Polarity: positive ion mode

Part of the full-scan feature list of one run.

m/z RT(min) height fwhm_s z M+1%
128.954 3.45 4.8e1 11 - -
369.119 3.46 9.0e1 4 - -
139.988 3.46 6.3e1 9 - -
147.938 3.46 6.2e1 16 - -
182.963 3.46 5.9e1 15 - -
457.119 3.47 1.0e2 5 - -
408.017 3.48 6.8e1 3 - -
289.996 3.48 9.5e1 3 - -
279.134 3.48 6.5e1 3 - -
546.060 3.49 2.0e2 3 1 31
859.142 3.49 1.6e2 3 1 52
1570.383 3.49 1.4e2 2 1 100
810.137 3.49 1.2e2 2 - -
786.678 3.49 1.1e2 2 - -
665.090 3.49 9.1e1 4 1 40
415.059 3.49 7.8e1 2 - -
587.090 3.49 7.4e1 3 - -
847.134 3.49 5.2e1 5 - -
377.085 3.49 4.8e1 3 - -
857.139 3.49 4.7e1 2 - -
705.108 3.49 4.6e1 5 - -
667.086 3.50 2.3e2 4 1 38
811.141 3.50 1.4e2 3 - -
664.082 3.50 9.5e1 4 - -
863.138 3.50 8.8e1 3 - -
303.051 3.50 8.8e1 4 - -
903.286 3.50 7.5e1 5 - -
787.190 3.50 6.6e1 3 - -
129.056 3.50 5.3e1 3 - -
339.121 3.52 2.0e2 3 - -
207.066 3.52 9.9e1 5 - -
295.131 3.53 9.7e1 3 - -
505.010 3.53 6.2e1 6 - -
429.036 3.54 9.1e1 3 - -
331.131 3.54 8.7e1 3 - -
353.134 3.54 6.5e1 3 - -
147.045 3.54 2.0e2 3 - -
349.094 3.54 9.6e1 4 - -
165.056 3.54 8.4e1 3 - -
466.117 3.54 8.3e1 2 - -
